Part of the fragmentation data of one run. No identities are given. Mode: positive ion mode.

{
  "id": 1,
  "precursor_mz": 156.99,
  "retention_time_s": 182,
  "mzs": [125.002, 106.992, 115.964, 97.008, 78.997, 74.938, 126.955, 133.974, 53.940, 116.005, 92.948, 61.011, 133.950, 110.071],
  "intensities": [1.000, 0.878, 0.545, 0.308, 0.163, 0.162, 0.081, 0.080, 0.060, 0.056, 0.052, 0.051, 0.045, 0.039]
}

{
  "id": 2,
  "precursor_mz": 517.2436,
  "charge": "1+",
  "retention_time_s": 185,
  "mzs": [147.044, 64.897, 165.127, 209.153, 148.047, 291.085, 449.729, 95.092, 121.101, 276.952, 118.977, 114.092],
  "intensities": [1.000, 0.151, 0.127, 0.101, 0.038, 0.033, 0.026, 0.025, 0.025, 0.025, 0.022, 0.021]
}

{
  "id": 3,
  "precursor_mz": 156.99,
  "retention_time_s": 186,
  "mzs": [125.003, 106.992, 115.964, 97.008, 74.938, 78.997, 133.974, 126.955, 53.940, 116.005, 92.948, 61.011, 110.071, 133.950],
  "intensities": [1.000, 0.900, 0.616, 0.303, 0.194, 0.164, 0.104, 0.084, 0.065, 0.060, 0.058, 0.057, 0.043, 0.039]
}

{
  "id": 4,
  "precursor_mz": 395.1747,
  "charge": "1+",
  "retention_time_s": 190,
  "mzs": [98.097, 311.117, 182.154, 99.100],
  "intensities": [1.000, 0.508, 0.164, 0.032]
}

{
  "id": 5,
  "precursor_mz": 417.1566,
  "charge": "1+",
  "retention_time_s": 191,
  "mzs": [417.156, 98.097, 167.070, 182.154, 181.050, 191.070, 236.009, 173.060, 400.134, 375.991, 79.022, 219.213],
  "intensities": [1.000, 0.224, 0.132, 0.108, 0.076, 0.020, 0.019, 0.019, 0.014, 0.011, 0.010, 0.009]
}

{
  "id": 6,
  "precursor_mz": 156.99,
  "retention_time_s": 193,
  "mzs": [125.003, 106.992, 115.964, 97.008, 74.938, 78.997, 133.975, 126.955, 53.940, 92.948, 61.011, 133.950, 116.005, 72.938],
  "intensities": [1.000, 0.875, 0.622, 0.312, 0.187, 0.180, 0.107, 0.095, 0.060, 0.057, 0.044, 0.044, 0.040, 0.038]
}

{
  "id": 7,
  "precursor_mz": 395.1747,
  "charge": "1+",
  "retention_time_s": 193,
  "mzs": [98.097, 311.117, 182.154, 312.119, 99.100, 395.173, 57.070, 96.081],
  "intensities": [1.000, 0.564, 0.176, 0.044, 0.024, 0.023, 0.021, 0.020]
}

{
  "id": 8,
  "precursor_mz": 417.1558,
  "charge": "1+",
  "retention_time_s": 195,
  "mzs": [417.155, 167.070, 181.049, 98.097, 173.060, 191.070, 79.022, 182.154, 218.253, 68.952, 66.015, 78.016],
  "intensities": [1.000, 0.621, 0.542, 0.112, 0.108, 0.107, 0.067, 0.066, 0.058, 0.056, 0.048, 0.048]
}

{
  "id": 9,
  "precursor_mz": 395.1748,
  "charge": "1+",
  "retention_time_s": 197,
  "mzs": [98.097, 311.117, 182.154, 312.120, 57.070, 96.081, 395.174, 99.100, 294.091],
  "intensities": [1.000, 0.538, 0.174, 0.027, 0.026, 0.026, 0.025, 0.024, 0.023]
}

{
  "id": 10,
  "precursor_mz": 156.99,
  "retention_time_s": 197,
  "mzs": [125.002, 106.992, 115.964, 97.008, 74.938, 78.997, 133.975, 126.955, 92.948, 53.940, 116.005, 133.950, 110.071, 61.011],
  "intensities": [1.000, 0.910, 0.724, 0.316, 0.235, 0.167, 0.128, 0.091, 0.066, 0.056, 0.056, 0.043, 0.042, 0.040]
}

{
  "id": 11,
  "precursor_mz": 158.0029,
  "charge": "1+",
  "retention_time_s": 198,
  "mzs": [106.992, 125.003, 97.008, 128.951, 55.935, 78.997, 135.945, 115.964, 146.961, 117.960, 107.951, 74.938, 90.948, 114.972],
  "intensities": [1.000, 0.911, 0.271, 0.265, 0.199, 0.185, 0.123, 0.112, 0.065, 0.051, 0.044, 0.043, 0.042, 0.036]
}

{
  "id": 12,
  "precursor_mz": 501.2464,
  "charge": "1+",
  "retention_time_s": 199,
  "mzs": [501.246, 161.060, 65.042, 65.045, 133.064, 89.060, 175.070, 441.064, 214.896, 469.105, 193.085, 210.131, 91.048],
  "intensities": [1.000, 0.451, 0.190, 0.056, 0.052, 0.045, 0.040, 0.039, 0.038, 0.037, 0.036, 0.032, 0.031]
}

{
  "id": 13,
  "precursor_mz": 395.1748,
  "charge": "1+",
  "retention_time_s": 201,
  "mzs": [98.097, 311.117, 182.154, 312.121, 65.006, 99.100, 294.090, 96.081],
  "intensities": [1.000, 0.485, 0.168, 0.049, 0.036, 0.034, 0.032, 0.030]
}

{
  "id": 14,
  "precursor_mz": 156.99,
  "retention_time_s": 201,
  "mzs": [125.002, 106.992, 115.964, 97.008, 74.938, 78.997, 133.974, 126.955, 92.948, 53.940, 116.005, 133.950, 61.011, 110.072],
  "intensities": [1.000, 0.931, 0.639, 0.332, 0.194, 0.175, 0.108, 0.072, 0.061, 0.052, 0.046, 0.045, 0.043, 0.042]
}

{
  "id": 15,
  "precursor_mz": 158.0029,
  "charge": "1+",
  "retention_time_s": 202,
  "mzs": [106.992, 125.003, 97.008, 128.951, 55.935, 78.997, 135.945, 115.964, 146.961, 90.948, 117.960, 74.938, 107.951, 153.956],
  "intensities": [1.000, 0.996, 0.340, 0.261, 0.209, 0.175, 0.125, 0.113, 0.072, 0.049, 0.048, 0.043, 0.043, 0.037]
}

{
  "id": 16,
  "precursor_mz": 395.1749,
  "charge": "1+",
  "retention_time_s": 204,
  "mzs": [98.097, 311.117, 182.154, 312.120],
  "intensities": [1.000, 0.503, 0.161, 0.035]
}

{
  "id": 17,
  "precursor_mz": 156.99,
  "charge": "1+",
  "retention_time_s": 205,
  "mzs": [125.002, 106.992, 115.964, 97.008, 74.938, 78.997, 133.974, 126.955, 92.948, 53.940, 61.011, 110.072, 116.005, 133.950],
  "intensities": [1.000, 0.893, 0.688, 0.305, 0.221, 0.168, 0.115, 0.077, 0.073, 0.055, 0.045, 0.042, 0.038, 0.036]
}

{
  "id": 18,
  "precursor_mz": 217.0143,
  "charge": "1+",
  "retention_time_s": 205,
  "mzs": [157.011, 61.011, 139.000, 174.985, 155.070, 217.013, 79.022, 111.044],
  "intensities": [1.000, 0.131, 0.076, 0.052, 0.046, 0.033, 0.031, 0.030]
}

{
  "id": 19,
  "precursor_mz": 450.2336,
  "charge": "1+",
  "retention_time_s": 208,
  "mzs": [155.070, 173.081, 217.107, 111.044, 389.181, 156.074, 83.050, 433.205],
  "intensities": [1.000, 0.206, 0.152, 0.107, 0.053, 0.048, 0.048, 0.045]
}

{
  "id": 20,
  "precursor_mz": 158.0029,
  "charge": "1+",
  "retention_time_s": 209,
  "mzs": [106.992, 125.003, 97.008, 128.951, 55.935, 78.998, 135.945, 115.964, 146.961, 117.960, 90.948, 74.938, 107.951, 153.956],
  "intensities": [1.000, 0.913, 0.293, 0.248, 0.208, 0.194, 0.129, 0.106, 0.062, 0.051, 0.048, 0.046, 0.038, 0.036]
}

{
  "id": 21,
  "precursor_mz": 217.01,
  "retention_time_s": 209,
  "mzs": [157.011, 61.011, 139.000, 174.985, 155.070, 79.022],
  "intensities": [1.000, 0.138, 0.070, 0.046, 0.046, 0.033]
}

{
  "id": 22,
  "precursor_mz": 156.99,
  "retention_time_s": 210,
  "mzs": [125.003, 106.992, 115.964, 97.008, 74.938, 78.997, 133.975, 126.955, 92.948, 53.940, 133.950, 116.005, 72.938, 113.964],
  "intensities": [1.000, 0.913, 0.665, 0.310, 0.218, 0.180, 0.112, 0.077, 0.062, 0.054, 0.041, 0.038, 0.035, 0.035]
}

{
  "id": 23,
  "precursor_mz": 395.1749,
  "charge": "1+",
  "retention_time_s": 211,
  "mzs": [98.097, 311.117, 182.154, 312.120, 85.065],
  "intensities": [1.000, 0.470, 0.139, 0.039, 0.022]
}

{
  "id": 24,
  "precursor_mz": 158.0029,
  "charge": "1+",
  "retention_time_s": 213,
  "mzs": [125.002, 106.992, 97.008, 128.951, 55.935, 78.997, 115.964, 135.945, 146.961, 117.960, 74.938, 90.948, 153.956, 107.951],
  "intensities": [1.000, 0.965, 0.302, 0.242, 0.210, 0.196, 0.136, 0.119, 0.065, 0.061, 0.052, 0.049, 0.038, 0.035]
}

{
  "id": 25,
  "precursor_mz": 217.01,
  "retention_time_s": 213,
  "mzs": [157.011, 61.011, 139.000, 174.985, 217.014, 79.022],
  "intensities": [1.000, 0.151, 0.057, 0.050, 0.042, 0.035]
}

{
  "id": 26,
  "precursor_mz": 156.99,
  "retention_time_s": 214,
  "mzs": [125.002, 106.992, 115.964, 97.008, 74.938, 78.997, 133.975, 92.948, 126.955, 53.940, 72.938, 110.071, 133.950, 113.964],
  "intensities": [1.000, 0.926, 0.760, 0.328, 0.243, 0.180, 0.133, 0.078, 0.074, 0.052, 0.041, 0.038, 0.038, 0.036]
}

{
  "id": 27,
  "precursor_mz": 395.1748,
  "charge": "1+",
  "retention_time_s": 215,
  "mzs": [98.097, 311.117, 182.154, 65.006, 96.081],
  "intensities": [1.000, 0.487, 0.162, 0.053, 0.021]
}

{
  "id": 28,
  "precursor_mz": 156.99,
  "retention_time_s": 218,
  "mzs": [125.002, 106.992, 115.964, 97.008, 74.938, 78.997, 133.974, 92.948, 126.955, 53.940, 133.950, 72.938, 113.964, 61.011],
  "intensities": [1.000, 0.894, 0.758, 0.323, 0.229, 0.168, 0.138, 0.072, 0.064, 0.051, 0.042, 0.040, 0.039, 0.037]
}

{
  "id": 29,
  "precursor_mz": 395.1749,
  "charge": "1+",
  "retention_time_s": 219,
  "mzs": [98.097, 311.117, 182.154, 99.100],
  "intensities": [1.000, 0.487, 0.134, 0.022]
}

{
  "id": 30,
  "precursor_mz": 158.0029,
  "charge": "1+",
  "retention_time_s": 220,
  "mzs": [106.992, 125.003, 97.008, 128.951, 78.997, 55.935, 115.964, 135.945, 117.960, 74.938, 146.961, 153.956, 90.948, 107.951],
  "intensities": [1.000, 0.970, 0.301, 0.245, 0.197, 0.191, 0.137, 0.113, 0.064, 0.055, 0.054, 0.042, 0.042, 0.034]
}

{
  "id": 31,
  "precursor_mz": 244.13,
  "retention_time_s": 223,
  "mzs": [203.104, 184.970, 166.995, 210.884, 233.900, 116.972, 142.159, 115.965, 185.007, 143.163, 228.894, 61.011, 238.879, 187.225],
  "intensities": [1.000, 0.564, 0.454, 0.368, 0.353, 0.208, 0.192, 0.166, 0.157, 0.153, 0.142, 0.139, 0.138, 0.131]
}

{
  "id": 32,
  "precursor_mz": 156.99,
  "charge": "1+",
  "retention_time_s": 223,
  "mzs": [125.003, 106.992, 115.964, 97.008, 74.938, 78.997, 133.975, 126.956, 92.948, 53.940, 61.011, 110.072, 72.938, 133.950],
  "intensities": [1.000, 0.933, 0.776, 0.341, 0.242, 0.179, 0.139, 0.072, 0.066, 0.049, 0.041, 0.035, 0.033, 0.033]
}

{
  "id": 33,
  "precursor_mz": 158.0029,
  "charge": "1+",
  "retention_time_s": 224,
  "mzs": [106.992, 125.003, 97.008, 128.951, 78.998, 55.935, 115.964, 135.945, 74.938, 117.960, 146.961, 107.951, 90.948, 72.938],
  "intensities": [1.000, 0.866, 0.259, 0.212, 0.199, 0.174, 0.137, 0.103, 0.057, 0.055, 0.051, 0.038, 0.037, 0.033]
}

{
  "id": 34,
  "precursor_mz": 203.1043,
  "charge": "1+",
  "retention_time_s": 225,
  "mzs": [84.960, 203.104, 162.973, 180.984, 147.117, 102.971, 81.070, 179.954, 109.101, 107.086, 193.108, 105.071, 95.086, 147.949],
  "intensities": [1.000, 0.236, 0.216, 0.210, 0.103, 0.101, 0.053, 0.052, 0.040, 0.036, 0.032, 0.031, 0.030, 0.030]
}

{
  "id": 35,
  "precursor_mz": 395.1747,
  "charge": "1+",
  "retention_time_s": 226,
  "mzs": [98.097, 311.117, 182.154, 312.121, 96.081, 294.091],
  "intensities": [1.000, 0.521, 0.163, 0.022, 0.021, 0.021]
}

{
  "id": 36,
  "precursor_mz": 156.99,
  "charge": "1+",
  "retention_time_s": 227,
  "mzs": [125.002, 106.992, 115.964, 97.008, 74.938, 78.997, 133.974, 92.948, 126.955, 113.964, 53.940, 110.071, 72.938, 61.011],
  "intensities": [1.000, 0.891, 0.816, 0.316, 0.251, 0.166, 0.135, 0.083, 0.068, 0.043, 0.038, 0.038, 0.033, 0.032]
}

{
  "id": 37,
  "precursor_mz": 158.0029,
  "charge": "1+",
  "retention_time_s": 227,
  "mzs": [125.002, 106.992, 97.008, 128.951, 78.997, 55.935, 115.964, 135.945, 74.938, 117.960, 146.961, 90.948, 153.956, 72.938],
  "intensities": [1.000, 0.987, 0.333, 0.236, 0.196, 0.192, 0.150, 0.120, 0.074, 0.071, 0.062, 0.041, 0.036, 0.035]
}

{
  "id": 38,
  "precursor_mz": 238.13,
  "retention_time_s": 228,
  "mzs": [57.071, 149.012, 131.001, 64.924, 112.028, 219.090, 223.048, 55.935, 89.060, 214.924, 90.948, 167.022, 151.944, 72.938],
  "intensities": [1.000, 0.686, 0.497, 0.417, 0.277, 0.216, 0.136, 0.132, 0.109, 0.091, 0.090, 0.080, 0.076, 0.072]
}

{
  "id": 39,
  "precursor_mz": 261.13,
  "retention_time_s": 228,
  "mzs": [135.023, 261.129, 123.023, 249.128, 153.034, 57.070, 192.962, 231.118, 205.101, 221.096, 219.981, 253.922, 116.116],
  "intensities": [1.000, 0.812, 0.435, 0.347, 0.241, 0.192, 0.183, 0.082, 0.078, 0.047, 0.045, 0.044, 0.041]
}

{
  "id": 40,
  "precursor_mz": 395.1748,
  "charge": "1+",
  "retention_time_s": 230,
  "mzs": [98.097, 311.117, 182.154, 64.909, 312.119],
  "intensities": [1.000, 0.447, 0.130, 0.079, 0.020]
}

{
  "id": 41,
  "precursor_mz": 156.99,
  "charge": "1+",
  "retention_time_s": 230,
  "mzs": [125.003, 106.992, 115.964, 97.008, 74.938, 78.997, 133.975, 92.948, 126.955, 53.940, 72.938, 110.071, 133.951, 61.011],
  "intensities": [1.000, 0.866, 0.783, 0.314, 0.236, 0.169, 0.154, 0.085, 0.067, 0.047, 0.035, 0.032, 0.030, 0.028]
}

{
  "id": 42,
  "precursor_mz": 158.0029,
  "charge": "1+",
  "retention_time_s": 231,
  "mzs": [106.992, 125.003, 97.008, 128.951, 78.997, 55.935, 115.964, 135.945, 117.960, 146.961, 74.938, 90.948, 107.951, 153.956],
  "intensities": [1.000, 0.951, 0.294, 0.222, 0.197, 0.176, 0.141, 0.108, 0.063, 0.057, 0.056, 0.040, 0.032, 0.031]
}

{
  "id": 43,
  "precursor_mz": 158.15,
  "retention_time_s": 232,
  "mzs": [106.992, 125.003, 158.154, 97.008, 128.951, 102.092, 55.935, 78.997, 135.945, 117.960, 146.961, 90.948, 57.071, 107.951],
  "intensities": [1.000, 0.924, 0.482, 0.277, 0.267, 0.220, 0.211, 0.204, 0.137, 0.080, 0.064, 0.052, 0.050, 0.045]
}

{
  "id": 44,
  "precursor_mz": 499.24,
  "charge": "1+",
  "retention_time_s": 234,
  "mzs": [63.910, 155.070, 193.050, 450.112, 464.178, 131.159, 146.139, 200.819, 301.863, 121.036],
  "intensities": [1.000, 0.228, 0.109, 0.060, 0.058, 0.052, 0.052, 0.051, 0.050, 0.048]
}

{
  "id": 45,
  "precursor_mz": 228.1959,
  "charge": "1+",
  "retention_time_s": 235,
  "mzs": [95.086, 109.101, 83.086, 81.070, 212.065, 67.055, 97.102, 175.148, 55.055, 69.070, 133.102, 123.117, 93.070, 119.086],
  "intensities": [1.000, 0.611, 0.485, 0.436, 0.381, 0.345, 0.254, 0.234, 0.221, 0.221, 0.154, 0.133, 0.126, 0.110]
}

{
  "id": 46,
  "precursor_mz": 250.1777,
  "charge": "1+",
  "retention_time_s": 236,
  "mzs": [250.180, 226.927, 203.938, 226.954, 65.899, 208.943, 204.929, 185.928, 222.938, 59.966],
  "intensities": [1.000, 0.698, 0.660, 0.646, 0.552, 0.233, 0.224, 0.159, 0.139, 0.111]
}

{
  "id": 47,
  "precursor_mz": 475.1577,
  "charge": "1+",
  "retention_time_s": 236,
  "mzs": [475.157, 64.126, 96.767, 64.123, 192.879, 114.991],
  "intensities": [1.000, 0.147, 0.028, 0.027, 0.012, 0.012]
}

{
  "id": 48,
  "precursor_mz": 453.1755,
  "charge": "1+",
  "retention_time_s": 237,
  "mzs": [193.049, 155.070, 237.076, 149.023, 281.103, 111.044, 83.049, 255.086, 127.075, 55.055, 114.091, 133.028, 324.940, 335.165],
  "intensities": [1.000, 0.865, 0.344, 0.263, 0.228, 0.188, 0.138, 0.123, 0.059, 0.051, 0.048, 0.033, 0.026, 0.025]
}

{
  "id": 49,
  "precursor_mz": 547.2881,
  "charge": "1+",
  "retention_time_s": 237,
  "mzs": [547.288, 311.109, 238.152, 356.855, 98.038],
  "intensities": [1.000, 0.083, 0.022, 0.019, 0.018]
}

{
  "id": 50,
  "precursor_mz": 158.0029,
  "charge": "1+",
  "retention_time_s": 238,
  "mzs": [106.992, 125.003, 97.008, 78.997, 128.951, 55.935, 115.964, 102.092, 135.945, 117.960, 74.938, 146.961, 95.049, 90.948],
  "intensities": [1.000, 0.909, 0.274, 0.212, 0.210, 0.161, 0.145, 0.116, 0.098, 0.064, 0.054, 0.049, 0.043, 0.036]
}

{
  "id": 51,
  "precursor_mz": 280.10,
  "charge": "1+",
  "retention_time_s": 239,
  "mzs": [280.096, 219.057, 201.046, 220.060, 149.023, 202.050, 234.952],
  "intensities": [1.000, 0.922, 0.289, 0.158, 0.156, 0.047, 0.030]
}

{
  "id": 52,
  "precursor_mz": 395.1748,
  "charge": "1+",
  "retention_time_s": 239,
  "mzs": [98.097, 311.117, 182.154, 64.996, 312.119],
  "intensities": [1.000, 0.488, 0.154, 0.074, 0.038]
}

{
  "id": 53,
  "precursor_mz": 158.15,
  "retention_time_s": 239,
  "mzs": [106.992, 125.003, 97.008, 128.951, 55.935, 78.997, 158.154, 135.945, 117.960, 102.092, 146.961, 90.948, 107.951, 153.956],
  "intensities": [1.000, 0.959, 0.318, 0.263, 0.214, 0.192, 0.191, 0.128, 0.103, 0.088, 0.072, 0.044, 0.041, 0.040]
}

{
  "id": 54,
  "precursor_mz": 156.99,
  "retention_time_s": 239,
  "mzs": [125.003, 115.964, 106.992, 97.008, 74.938, 133.974, 78.997, 92.948, 126.955, 102.091, 53.940, 110.072, 72.938, 113.964],
  "intensities": [1.000, 0.976, 0.887, 0.309, 0.296, 0.176, 0.161, 0.109, 0.067, 0.046, 0.045, 0.037, 0.036, 0.036]
}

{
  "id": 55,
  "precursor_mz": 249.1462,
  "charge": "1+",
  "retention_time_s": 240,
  "mzs": [217.120, 65.005, 208.944, 226.954, 226.927, 80.024, 203.939, 61.011, 249.147, 175.109, 203.881, 112.848, 182.907, 147.116],
  "intensities": [1.000, 0.241, 0.172, 0.165, 0.140, 0.064, 0.059, 0.057, 0.049, 0.043, 0.042, 0.040, 0.036, 0.034]
}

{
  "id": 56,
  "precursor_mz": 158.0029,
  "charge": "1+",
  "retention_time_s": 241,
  "mzs": [106.992, 125.003, 97.008, 128.951, 78.997, 115.964, 55.935, 135.945, 117.960, 74.938, 102.092, 146.961, 90.948, 107.951],
  "intensities": [1.000, 0.923, 0.274, 0.217, 0.204, 0.171, 0.153, 0.099, 0.081, 0.071, 0.070, 0.056, 0.036, 0.031]
}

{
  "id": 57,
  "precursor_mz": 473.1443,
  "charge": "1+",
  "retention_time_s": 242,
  "mzs": [149.023, 385.091, 193.049, 341.065, 359.076, 429.117, 175.039, 386.095, 473.144, 342.069, 219.065, 150.027, 430.119, 133.029],
  "intensities": [1.000, 0.561, 0.500, 0.500, 0.334, 0.267, 0.129, 0.093, 0.064, 0.061, 0.048, 0.046, 0.035, 0.031]
}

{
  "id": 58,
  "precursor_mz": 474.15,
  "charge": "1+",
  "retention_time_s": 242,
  "mzs": [149.023, 193.049, 341.065, 385.091, 359.076, 386.095, 429.118, 342.068, 175.039, 150.027, 360.078, 430.121, 194.052, 219.066],
  "intensities": [1.000, 0.500, 0.460, 0.448, 0.252, 0.222, 0.196, 0.157, 0.143, 0.130, 0.090, 0.090, 0.088, 0.039]
}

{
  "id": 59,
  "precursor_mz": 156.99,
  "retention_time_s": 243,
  "mzs": [125.003, 115.964, 106.992, 97.008, 74.938, 133.975, 78.997, 92.948, 126.955, 113.964, 53.940, 102.092, 72.938, 133.950],
  "intensities": [1.000, 0.992, 0.952, 0.338, 0.323, 0.183, 0.180, 0.094, 0.066, 0.045, 0.043, 0.038, 0.037, 0.031]
}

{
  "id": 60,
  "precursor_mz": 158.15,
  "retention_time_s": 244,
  "mzs": [125.003, 106.992, 97.008, 128.951, 55.935, 78.997, 158.154, 135.945, 117.960, 146.961, 102.092, 90.948, 107.951, 153.956],
  "intensities": [1.000, 0.971, 0.303, 0.252, 0.202, 0.190, 0.135, 0.130, 0.094, 0.070, 0.060, 0.045, 0.041, 0.039]
}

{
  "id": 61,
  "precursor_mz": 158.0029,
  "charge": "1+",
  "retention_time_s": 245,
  "mzs": [106.992, 125.002, 97.008, 78.997, 128.951, 55.935, 115.964, 135.945, 117.960, 102.092, 74.938, 146.961, 90.948, 107.951],
  "intensities": [1.000, 0.952, 0.275, 0.212, 0.210, 0.158, 0.155, 0.100, 0.067, 0.056, 0.055, 0.051, 0.037, 0.034]
}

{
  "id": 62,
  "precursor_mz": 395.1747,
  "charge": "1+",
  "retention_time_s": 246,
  "mzs": [98.097, 311.117, 182.153],
  "intensities": [1.000, 0.486, 0.133]
}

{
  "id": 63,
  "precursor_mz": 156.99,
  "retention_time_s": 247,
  "mzs": [115.964, 125.003, 106.992, 97.008, 74.938, 78.997, 133.975, 92.948, 126.955, 53.940, 113.964, 72.938, 110.071, 133.950],
  "intensities": [1.000, 0.946, 0.859, 0.318, 0.293, 0.179, 0.167, 0.106, 0.067, 0.038, 0.037, 0.031, 0.030, 0.028]
}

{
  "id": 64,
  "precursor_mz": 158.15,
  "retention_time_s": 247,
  "mzs": [125.002, 106.992, 97.008, 128.951, 55.935, 78.997, 135.945, 158.154, 117.960, 146.961, 153.956, 102.092, 90.948, 107.951],
  "intensities": [1.000, 0.938, 0.332, 0.246, 0.199, 0.183, 0.119, 0.117, 0.086, 0.071, 0.049, 0.047, 0.044, 0.035]
}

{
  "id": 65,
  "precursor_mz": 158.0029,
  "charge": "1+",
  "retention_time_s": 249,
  "mzs": [106.992, 125.002, 97.008, 128.951, 78.997, 115.964, 55.935, 135.945, 117.960, 74.938, 146.961, 102.092, 90.948, 107.951],
  "intensities": [1.000, 0.942, 0.272, 0.203, 0.193, 0.180, 0.154, 0.094, 0.080, 0.065, 0.055, 0.046, 0.035, 0.028]
}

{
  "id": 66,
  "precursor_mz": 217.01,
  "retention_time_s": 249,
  "mzs": [157.011, 61.011, 62.061, 174.985, 139.000, 65.031, 155.070, 159.117, 217.013, 196.933, 79.022, 65.028],
  "intensities": [1.000, 0.169, 0.092, 0.068, 0.056, 0.052, 0.041, 0.026, 0.025, 0.024, 0.023, 0.022]
}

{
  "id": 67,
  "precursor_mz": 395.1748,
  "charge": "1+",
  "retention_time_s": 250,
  "mzs": [98.097, 311.116, 182.154, 312.120],
  "intensities": [1.000, 0.555, 0.140, 0.022]
}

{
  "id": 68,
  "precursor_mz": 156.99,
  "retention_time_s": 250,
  "mzs": [115.964, 125.003, 106.992, 74.938, 97.008, 133.974, 78.997, 92.948, 126.955, 72.938, 53.940, 113.964, 110.071, 114.967],
  "intensities": [1.000, 0.934, 0.868, 0.305, 0.297, 0.173, 0.148, 0.091, 0.055, 0.041, 0.035, 0.034, 0.033, 0.029]
}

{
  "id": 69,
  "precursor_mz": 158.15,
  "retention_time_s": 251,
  "mzs": [125.003, 106.992, 97.008, 128.951, 55.935, 78.997, 135.945, 158.154, 117.960, 146.961, 90.948, 102.092, 153.956, 76.933],
  "intensities": [1.000, 0.905, 0.313, 0.256, 0.198, 0.178, 0.119, 0.107, 0.099, 0.071, 0.048, 0.045, 0.042, 0.035]
}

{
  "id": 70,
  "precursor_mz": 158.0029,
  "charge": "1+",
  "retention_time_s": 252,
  "mzs": [125.003, 106.992, 97.008, 128.951, 78.997, 115.964, 55.935, 135.945, 117.960, 74.938, 146.961, 102.092, 90.948, 153.956],
  "intensities": [1.000, 0.987, 0.312, 0.205, 0.186, 0.178, 0.167, 0.092, 0.083, 0.070, 0.054, 0.044, 0.035, 0.031]
}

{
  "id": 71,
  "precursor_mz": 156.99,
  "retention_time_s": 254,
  "mzs": [115.964, 125.003, 106.992, 97.008, 74.938, 78.997, 133.975, 92.948, 126.955, 113.964, 72.938, 53.940, 110.072, 130.008],
  "intensities": [1.000, 0.949, 0.850, 0.315, 0.303, 0.174, 0.163, 0.100, 0.048, 0.037, 0.035, 0.034, 0.032, 0.026]
}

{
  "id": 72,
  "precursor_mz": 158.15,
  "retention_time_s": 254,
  "mzs": [125.003, 106.992, 97.008, 128.951, 55.935, 78.997, 117.960, 135.945, 158.154, 146.961, 90.948, 102.092, 107.951, 153.956],
  "intensities": [1.000, 0.963, 0.317, 0.238, 0.197, 0.191, 0.115, 0.114, 0.095, 0.064, 0.043, 0.042, 0.042, 0.040]
}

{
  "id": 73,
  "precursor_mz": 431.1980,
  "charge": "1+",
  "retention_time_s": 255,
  "mzs": [220.087, 431.197, 313.144, 237.113, 195.092, 221.090, 314.149, 119.060, 165.091, 115.101, 167.070],
  "intensities": [1.000, 0.878, 0.610, 0.236, 0.119, 0.091, 0.072, 0.023, 0.021, 0.020, 0.020]
}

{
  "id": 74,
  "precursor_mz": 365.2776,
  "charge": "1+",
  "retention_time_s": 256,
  "mzs": [307.272, 126.053, 240.232, 262.214, 308.275, 365.276, 135.081, 359.986, 95.049, 127.056, 311.104, 151.920, 276.783, 149.133],
  "intensities": [1.000, 0.971, 0.905, 0.419, 0.058, 0.057, 0.033, 0.027, 0.026, 0.026, 0.025, 0.024, 0.024, 0.023]
}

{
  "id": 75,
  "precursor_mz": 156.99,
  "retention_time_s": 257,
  "mzs": [115.964, 125.003, 106.992, 74.938, 97.008, 133.975, 78.998, 92.949, 126.956, 53.940, 113.964, 110.071, 72.938, 114.965],
  "intensities": [1.000, 0.805, 0.756, 0.313, 0.253, 0.162, 0.129, 0.100, 0.040, 0.035, 0.032, 0.028, 0.028, 0.025]
}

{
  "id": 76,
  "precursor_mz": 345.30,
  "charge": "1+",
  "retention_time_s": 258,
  "mzs": [241.235, 240.232, 242.238, 184.178, 226.216],
  "intensities": [1.000, 0.287, 0.153, 0.038, 0.031]
}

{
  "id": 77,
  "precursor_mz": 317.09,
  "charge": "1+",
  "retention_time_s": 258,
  "mzs": [301.066, 317.092, 302.068, 300.062, 273.071],
  "intensities": [1.000, 0.617, 0.230, 0.055, 0.054]
}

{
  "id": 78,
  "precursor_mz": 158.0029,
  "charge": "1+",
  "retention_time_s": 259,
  "mzs": [106.992, 125.003, 97.008, 78.997, 115.964, 128.951, 55.935, 135.945, 117.960, 74.938, 102.092, 146.961, 107.951, 133.975],
  "intensities": [1.000, 0.916, 0.274, 0.222, 0.164, 0.162, 0.141, 0.083, 0.082, 0.062, 0.044, 0.041, 0.030, 0.028]
}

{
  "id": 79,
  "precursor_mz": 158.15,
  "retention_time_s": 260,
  "mzs": [125.003, 106.992, 97.008, 128.951, 55.935, 78.998, 135.945, 117.960, 158.154, 146.961, 90.948, 102.092, 107.951, 76.934],
  "intensities": [1.000, 0.921, 0.319, 0.215, 0.172, 0.170, 0.107, 0.104, 0.094, 0.063, 0.042, 0.040, 0.035, 0.034]
}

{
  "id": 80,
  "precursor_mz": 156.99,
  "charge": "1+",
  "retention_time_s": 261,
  "mzs": [115.964, 125.003, 106.992, 74.938, 97.008, 133.975, 78.997, 92.948, 126.955, 113.964, 53.940, 72.938, 133.950, 114.965],
  "intensities": [1.000, 0.927, 0.788, 0.346, 0.307, 0.199, 0.163, 0.098, 0.047, 0.035, 0.030, 0.030, 0.028, 0.028]
}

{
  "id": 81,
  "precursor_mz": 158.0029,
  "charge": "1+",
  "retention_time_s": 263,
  "mzs": [106.992, 125.003, 97.008, 115.964, 78.997, 128.951, 55.935, 117.960, 135.945, 74.938, 146.961, 102.092, 90.948, 133.975],
  "intensities": [1.000, 0.960, 0.301, 0.201, 0.181, 0.179, 0.144, 0.092, 0.086, 0.076, 0.041, 0.034, 0.031, 0.029]
}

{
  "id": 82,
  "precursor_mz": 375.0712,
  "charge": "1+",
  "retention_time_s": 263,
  "mzs": [360.047, 375.070, 342.036, 344.052, 345.023, 329.029, 359.040, 316.057, 361.051, 268.038, 286.046, 343.042, 271.022, 326.041],
  "intensities": [1.000, 0.858, 0.710, 0.265, 0.175, 0.145, 0.087, 0.048, 0.042, 0.042, 0.038, 0.038, 0.035, 0.034]
}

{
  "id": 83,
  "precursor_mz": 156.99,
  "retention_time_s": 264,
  "mzs": [115.964, 125.003, 106.992, 74.938, 97.008, 133.975, 78.997, 92.948, 126.955, 72.938, 53.940, 110.071, 113.964, 133.950],
  "intensities": [1.000, 0.925, 0.783, 0.322, 0.279, 0.173, 0.147, 0.110, 0.045, 0.032, 0.031, 0.031, 0.027, 0.026]
}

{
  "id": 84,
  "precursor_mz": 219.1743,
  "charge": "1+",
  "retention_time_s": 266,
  "mzs": [219.174, 203.143, 134.956, 192.962, 150.951, 159.007, 152.967, 204.147, 178.946, 61.011, 121.101, 145.100, 133.959, 157.011],
  "intensities": [1.000, 0.213, 0.066, 0.054, 0.047, 0.043, 0.023, 0.023, 0.013, 0.013, 0.013, 0.011, 0.011, 0.010]
}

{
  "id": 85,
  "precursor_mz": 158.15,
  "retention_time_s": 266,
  "mzs": [125.003, 106.992, 97.008, 128.951, 78.997, 55.935, 117.960, 135.945, 158.154, 146.961, 102.092, 90.948, 153.956, 76.933],
  "intensities": [1.000, 0.868, 0.321, 0.187, 0.167, 0.159, 0.106, 0.098, 0.080, 0.059, 0.038, 0.035, 0.033, 0.033]
}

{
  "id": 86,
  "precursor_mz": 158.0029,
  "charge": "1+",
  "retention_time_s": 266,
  "mzs": [125.003, 106.992, 97.008, 115.964, 78.997, 128.951, 55.935, 135.945, 117.960, 74.938, 146.961, 102.092, 76.933, 133.974],
  "intensities": [1.000, 0.993, 0.309, 0.201, 0.201, 0.161, 0.140, 0.085, 0.076, 0.075, 0.049, 0.037, 0.034, 0.030]
}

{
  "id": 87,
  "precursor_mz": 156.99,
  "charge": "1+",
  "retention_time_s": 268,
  "mzs": [115.964, 125.003, 106.992, 74.938, 97.008, 133.975, 78.997, 92.948, 126.955, 110.071, 53.940, 113.964, 72.938, 116.972],
  "intensities": [1.000, 0.809, 0.739, 0.334, 0.276, 0.184, 0.146, 0.102, 0.031, 0.029, 0.028, 0.027, 0.027, 0.025]
}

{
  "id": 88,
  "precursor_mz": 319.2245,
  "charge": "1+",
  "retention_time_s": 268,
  "mzs": [319.224, 300.269, 61.011, 81.071, 203.105, 119.953],
  "intensities": [1.000, 0.229, 0.073, 0.041, 0.040, 0.038]
}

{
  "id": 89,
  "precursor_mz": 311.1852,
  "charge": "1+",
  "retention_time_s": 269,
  "mzs": [209.117, 237.112, 57.071, 98.097, 153.054, 210.120, 181.049, 191.107, 111.044],
  "intensities": [1.000, 0.218, 0.147, 0.108, 0.084, 0.057, 0.050, 0.021, 0.021]
}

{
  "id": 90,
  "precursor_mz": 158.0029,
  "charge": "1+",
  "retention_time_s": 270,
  "mzs": [125.003, 106.992, 97.008, 115.964, 78.997, 128.951, 55.935, 117.960, 135.945, 74.938, 146.961, 102.092, 133.975, 76.933],
  "intensities": [1.000, 0.980, 0.318, 0.226, 0.197, 0.166, 0.128, 0.102, 0.082, 0.080, 0.046, 0.039, 0.039, 0.036]
}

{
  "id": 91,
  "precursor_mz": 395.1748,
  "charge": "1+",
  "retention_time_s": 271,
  "mzs": [98.097, 311.117, 182.154, 99.100],
  "intensities": [1.000, 0.506, 0.158, 0.038]
}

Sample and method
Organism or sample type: Euphorbiaceae
MS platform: Q-Exactive Plus
Preparation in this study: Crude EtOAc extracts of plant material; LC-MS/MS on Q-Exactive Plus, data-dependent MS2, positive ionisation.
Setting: New Caledonia
Extract: ethyl acetate
Material: plant crude extract
Method: Q-Exactive Plus, ddMS2, positive mode
Dataset: New Caledonian Euphorbiaceae part2
Repository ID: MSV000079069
